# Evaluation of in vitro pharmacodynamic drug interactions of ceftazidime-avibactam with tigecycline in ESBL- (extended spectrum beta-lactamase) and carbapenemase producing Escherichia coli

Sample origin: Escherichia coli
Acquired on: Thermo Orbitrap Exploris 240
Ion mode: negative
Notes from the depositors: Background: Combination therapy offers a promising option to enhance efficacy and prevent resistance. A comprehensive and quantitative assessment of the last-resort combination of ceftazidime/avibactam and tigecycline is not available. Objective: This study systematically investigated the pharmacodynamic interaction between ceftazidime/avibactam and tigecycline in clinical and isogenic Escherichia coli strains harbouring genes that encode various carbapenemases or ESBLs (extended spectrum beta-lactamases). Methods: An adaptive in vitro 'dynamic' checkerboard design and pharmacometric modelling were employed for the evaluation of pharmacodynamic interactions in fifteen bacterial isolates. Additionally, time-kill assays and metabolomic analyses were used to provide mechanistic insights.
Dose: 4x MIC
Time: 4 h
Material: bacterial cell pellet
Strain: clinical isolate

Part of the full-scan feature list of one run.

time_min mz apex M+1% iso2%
0.78 301.2022 2.5e5 - -
0.78 441.2530 2.3e5 - -
0.79 349.2058 7.6e5 - -
0.79 628.4693 5.5e5 - -
0.79 355.3223 4.7e5 - -
0.79 233.0821 4.5e5 - -
0.79 283.2001 3.5e5 - -
0.79 195.0777 3.5e5 - -
0.79 507.4419 2.5e5 - -
0.80 291.2002 1.7e6 15 -
0.80 397.2270 4.0e5 - -
0.80 225.1134 2.8e5 - -
0.81 199.0169 1.4e6 - -
0.81 761.5335 1.2e6 51 -
0.81 759.5173 8.3e5 46 -
0.81 722.5049 7.8e5 - -
0.81 313.2752 5.4e5 - -
0.81 323.1688 4.8e5 - -
0.81 345.2289 3.1e5 - -
0.81 743.4867 3.0e5 - -
0.82 225.1862 1.8e6 20 -
0.82 717.4705 9.7e5 51 -
0.82 211.1706 8.0e5 - -
0.82 295.2280 6.7e5 - -
0.82 277.1847 5.4e5 - -
0.82 83.1699 5.3e5 - -
0.82 80.0553 4.6e5 - -
0.82 771.5179 4.4e5 - -
0.82 201.0140 4.3e5 - -
0.82 85.9491 4.2e5 - -
0.82 293.2124 2.9e5 - -
0.82 787.5487 2.4e5 - -
0.82 317.1969 2.2e5 - -
0.82 86.0606 2.1e5 - -
0.83 691.4549 2.2e6 39 -
0.83 83.0584 1.9e6 - -
0.83 79.9438 1.6e6 - -
0.83 283.2279 5.6e5 - -
0.83 707.4870 4.3e5 - -
0.83 82.8345 3.8e5 - -
0.83 301.1659 3.5e5 - -
0.83 345.1924 2.5e5 - -
0.83 375.2030 2.2e5 - -
0.83 261.1497 2.0e5 - -
0.84 269.2124 2.0e6 21 -
0.84 239.1291 1.5e6 - -
0.84 299.2593 1.4e6 17 -
0.84 255.1969 1.3e6 - -
0.84 277.1807 6.6e5 - -
0.84 705.4706 6.1e5 31 -
0.84 665.4395 6.0e5 43 -
0.84 195.1392 4.6e5 - -
0.84 313.2387 3.7e5 - -
0.84 169.0872 3.2e5 - -
0.84 223.1342 2.9e5 - -
0.84 379.2529 2.8e5 - -
0.84 247.1917 2.0e5 - -
0.84 282.0985 1.6e5 - -
0.85 271.2280 1.5e6 - -
0.85 305.1607 5.5e5 - -
0.85 297.1710 4.2e5 - -
0.85 763.5129 3.7e5 42 -
0.85 283.1552 3.2e5 - -
0.85 735.4810 3.0e5 - -
0.85 317.1608 3.0e5 - -
0.85 227.1290 2.7e5 - -
0.85 287.1866 2.4e5 - -
0.85 97.0660 2.4e5 - -
0.85 195.1029 1.8e5 - -
0.86 155.0716 1.0e6 - -
0.86 113.0609 8.5e5 - -
0.86 183.1392 6.4e5 - -
0.86 241.1084 5.5e5 - -
0.86 277.1446 5.4e5 - -
0.86 241.1811 4.7e5 - -
0.86 363.2030 4.1e5 - -
0.86 257.2123 4.0e5 - -
0.86 243.1967 3.7e5 - -
0.86 99.0453 3.6e5 - -
0.86 379.1981 3.5e5 - -
0.86 257.1396 3.3e5 - -
0.86 283.1917 3.0e5 - -
0.86 315.2541 2.9e5 - -
0.86 225.1498 2.8e5 - -
0.86 321.1556 2.7e5 - -
0.86 289.1658 2.3e5 - -
0.86 137.0610 1.9e5 - -
0.86 333.1558 1.9e5 - -
0.86 255.1239 1.7e5 - -
0.86 111.0452 1.7e5 - -
0.86 148.9527 1.6e5 - -
0.86 139.0766 1.6e5 - -
0.86 325.1660 1.5e5 - -
0.86 251.1655 1.4e5 - -
0.86 243.1603 1.4e5 - -
0.86 279.1603 1.3e5 - -
0.87 76.4998 7.6e5 - -
0.87 269.1396 7.2e5 - -
0.87 236.1056 5.8e5 - -
0.87 169.1236 4.4e5 - -
0.87 227.1654 4.1e5 - -
0.87 229.1811 2.8e5 - -
0.87 281.1760 2.4e5 - -
0.87 229.1447 2.0e5 - -
0.87 740.5233 1.8e5 - -
0.87 215.1653 1.6e5 - -
0.87 287.2231 1.4e5 - -
0.87 269.1760 1.4e5 - -
0.87 273.1345 1.3e5 - -
0.87 329.1973 1.2e5 - -
0.87 151.0402 9.9e4 - -
0.87 285.2073 9.8e4 - -
0.87 343.2131 9.5e4 - -
0.87 387.2760 8.4e4 - -
0.88 253.1447 2.0e6 - -
0.88 143.1079 1.2e6 - -
0.88 464.2786 1.2e6 20 -
0.88 209.1549 8.6e5 - -
0.88 728.5230 7.3e5 43 -
0.88 213.1498 6.5e5 - -
0.88 424.2476 5.4e5 - -
0.88 700.4916 4.7e5 34 -
0.88 495.2730 4.1e5 - -
0.88 79.3906 3.6e5 - -
0.88 155.1080 3.4e5 - -
0.88 79.6145 3.2e5 - -
0.88 266.0785 2.8e5 - -
0.88 177.0922 2.6e5 - -
0.88 201.1134 2.3e5 - -
0.88 676.4919 2.1e5 - -
0.88 187.1342 2.0e5 - -
0.88 173.1185 1.9e5 - -
0.88 315.1815 1.9e5 - -
0.88 185.1185 1.7e5 - -
0.88 455.2421 1.6e5 - -
0.88 259.1089 1.3e5 - -
0.88 712.4919 1.3e5 - -
0.88 261.1247 1.3e5 - -
0.88 201.1499 1.2e5 - -
0.89 686.4761 1.9e6 39 -
0.89 660.4607 1.6e6 37 -
0.89 249.1134 8.6e5 - -
0.89 242.1764 6.6e5 - -
0.89 277.1229 6.1e5 - -
0.89 275.1403 4.5e5 11 -
0.89 634.4452 4.2e5 53 -
0.89 342.2402 4.2e5 14 -
0.89 313.0997 4.1e5 - -
0.89 674.4760 3.8e5 42 -
0.89 416.3752 3.5e5 - -
0.89 354.2040 2.3e5 - -
0.89 263.1289 2.2e5 - -
0.89 730.5396 2.0e5 - -
0.89 420.7444 2.0e5 59 -
0.89 390.1809 2.0e5 - -
0.89 315.0967 1.9e5 - -
0.89 169.0984 1.7e5 - -
0.89 186.1138 1.6e5 - -
0.89 134.8663 1.4e5 - -
0.89 79.5020 1.2e5 - -
0.89 355.1105 1.2e5 - -
0.90 76.4999 9.8e5 - -
0.90 76.6114 2.8e5 - -
0.90 632.4297 1.6e5 - -
0.90 82.5052 1.1e5 - -
0.90 434.7601 1.1e5 - -
0.90 221.8007 9.5e4 - -
0.91 691.5109 3.9e5 - -
0.91 306.0768 2.3e5 - -
0.91 134.8649 2.0e5 - -
0.91 123.9022 1.8e5 - -
0.91 133.0144 1.2e5 - -
0.91 271.1667 1.1e5 - -
0.91 125.9005 8.7e4 - -
0.91 704.4870 8.5e4 - -
0.91 844.5097 7.4e4 - -
0.92 118.9043 9.8e5 - -
0.92 201.0257 5.3e5 - -
0.92 677.4948 1.0e5 - -
0.92 199.1090 7.1e4 - -
0.92 847.4427 7.0e4 - -
0.93 141.0171 1.2e6 - -
0.93 132.8680 4.0e5 - -
0.93 191.0199 3.0e5 - -
0.93 217.0032 2.3e5 - -
0.93 102.0562 1.4e5 - -
0.93 372.1604 9.2e4 - -
0.93 205.0354 8.2e4 - -
0.93 96.9698 8.2e4 - -
0.94 340.1881 1.3e6 16 -
0.94 376.1651 9.1e5 22 30
0.94 156.9911 2.5e5 - -
0.94 403.1841 2.3e5 - -
0.94 731.5420 9.4e4 - -
0.94 374.1727 7.9e4 - -
0.95 249.1358 3.6e5 16 -
0.95 243.1715 1.7e5 - -
0.95 747.4730 9.4e4 - -
0.95 82.5052 9.1e4 - -
0.96 776.5516 1.6e5 29 -
